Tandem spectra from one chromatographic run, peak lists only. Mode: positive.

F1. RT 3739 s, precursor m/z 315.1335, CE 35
287.1922 / 44
288.2556 / 261
297.2878 / 245
298.1096 / 999

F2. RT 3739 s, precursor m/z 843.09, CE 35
513.6051 / 465
537.4575 / 783
633.3157 / 674
660.2211 / 238
736.7134 / 450
799.2404 / 643
824.2779 / 999
825.1498 / 919
830.7868 / 601

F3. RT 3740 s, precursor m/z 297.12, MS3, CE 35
227.0894 / 202
253.1597 / 122
255.1693 / 408
269.1093 / 999
279.1930 / 46

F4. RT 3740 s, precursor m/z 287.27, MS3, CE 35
226.4803 / 47
227.1933 / 782
251.2687 / 225
269.1730 / 999
270.1821 / 77

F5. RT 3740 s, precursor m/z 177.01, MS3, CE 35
144.8999 / 999

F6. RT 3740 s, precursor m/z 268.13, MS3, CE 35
212.0499 / 999
252.1609 / 78

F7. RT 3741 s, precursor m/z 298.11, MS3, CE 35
227.4788 / 73
228.2085 / 167
254.1801 / 180
255.2342 / 97
256.1099 / 339
269.1125 / 105
270.1332 / 999
280.1103 / 76

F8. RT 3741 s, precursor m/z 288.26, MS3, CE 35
227.1435 / 124
228.1809 / 808
231.1095 / 53
242.1649 / 100
244.2277 / 46
252.0391 / 78
253.1511 / 64
260.0896 / 50
270.1844 / 999
271.0672 / 150
278.9102 / 62

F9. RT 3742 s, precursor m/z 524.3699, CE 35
184.0545 / 125
506.4965 / 999

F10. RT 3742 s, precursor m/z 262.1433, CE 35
176.9651 / 999

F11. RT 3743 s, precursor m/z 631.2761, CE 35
581.4481 / 49
595.4348 / 40
599.2791 / 999
613.3044 / 107

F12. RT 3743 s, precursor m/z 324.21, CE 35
268.2146 / 999

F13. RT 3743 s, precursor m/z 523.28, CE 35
262.1599 / 999
353.4224 / 43
357.2254 / 55
463.3182 / 43
487.4728 / 46
499.5878 / 67
504.9653 / 281
511.1580 / 43
513.9738 / 84

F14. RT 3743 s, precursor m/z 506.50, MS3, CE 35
447.3826 / 999

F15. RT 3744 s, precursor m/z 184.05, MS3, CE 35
85.8482 / 999
124.7640 / 479

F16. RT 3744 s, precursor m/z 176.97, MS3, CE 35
144.9090 / 999

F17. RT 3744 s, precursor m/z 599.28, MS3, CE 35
343.3054 / 115
418.3014 / 82
553.1379 / 97
568.3391 / 999
569.3119 / 53
581.3479 / 418
582.3916 / 49
584.3867 / 123

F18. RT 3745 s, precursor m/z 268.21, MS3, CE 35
212.0663 / 999
252.1132 / 51

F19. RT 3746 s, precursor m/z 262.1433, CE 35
177.0735 / 999

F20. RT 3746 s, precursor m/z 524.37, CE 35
184.0547 / 128
263.2330 / 45
506.5283 / 999

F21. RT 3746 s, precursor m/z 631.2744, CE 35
595.3549 / 48
599.3338 / 999
613.3587 / 87

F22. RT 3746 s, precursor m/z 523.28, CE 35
262.1871 / 999
354.3878 / 41
485.3047 / 43
504.6755 / 106
505.4700 / 97

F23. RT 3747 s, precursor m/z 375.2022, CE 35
113.9908 / 71
221.1743 / 49
262.1763 / 999
357.3147 / 162

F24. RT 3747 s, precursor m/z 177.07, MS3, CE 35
144.9135 / 999

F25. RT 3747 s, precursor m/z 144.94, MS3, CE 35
116.9644 / 999

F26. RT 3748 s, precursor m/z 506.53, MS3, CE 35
311.2656 / 50
447.3092 / 999

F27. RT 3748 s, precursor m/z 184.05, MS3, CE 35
60.0528 / 239
85.9961 / 999
124.9220 / 508
166.0763 / 177

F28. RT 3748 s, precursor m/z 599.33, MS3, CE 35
343.1940 / 170
553.3517 / 91
568.3445 / 999
581.3460 / 471
582.4256 / 59
584.3170 / 111

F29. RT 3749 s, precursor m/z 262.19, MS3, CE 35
177.0422 / 999

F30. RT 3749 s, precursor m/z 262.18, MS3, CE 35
145.0526 / 75
177.0149 / 999

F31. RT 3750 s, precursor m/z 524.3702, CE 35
184.0769 / 161
262.2201 / 53
263.1371 / 43
506.4468 / 999

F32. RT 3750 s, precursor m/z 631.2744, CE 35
595.3287 / 65
599.3893 / 999
613.4327 / 84

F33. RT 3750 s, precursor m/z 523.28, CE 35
177.0059 / 64
262.1657 / 999
505.0916 / 100

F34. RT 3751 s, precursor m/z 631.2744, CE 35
375.2702 / 48
582.3097 / 68
586.2614 / 56
596.2712 / 137
599.8441 / 298
600.4771 / 999
613.3727 / 44
614.4041 / 289

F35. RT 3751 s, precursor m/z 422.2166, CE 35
405.2169 / 999

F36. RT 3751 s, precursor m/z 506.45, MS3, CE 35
311.3201 / 42
447.3694 / 999

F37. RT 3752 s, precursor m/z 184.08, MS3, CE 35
59.9886 / 179
86.0526 / 999
124.8770 / 270

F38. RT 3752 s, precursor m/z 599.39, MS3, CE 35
343.2133 / 243
553.2531 / 47
568.3177 / 999
571.4422 / 50
581.3034 / 368
582.4626 / 59
584.3116 / 145

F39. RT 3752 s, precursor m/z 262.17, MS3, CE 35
177.0559 / 999

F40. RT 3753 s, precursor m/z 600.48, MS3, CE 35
343.3562 / 105
344.3382 / 214
552.4183 / 43
554.4160 / 41
569.4464 / 999
582.4813 / 420
583.5914 / 43
585.3621 / 274

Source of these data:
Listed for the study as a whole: food metagenome, blank sample
MS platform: LTQ-FT (Thermo Fisher Scientific)
Run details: food: Pork sausage Vienna; organism: food metagenome
Title: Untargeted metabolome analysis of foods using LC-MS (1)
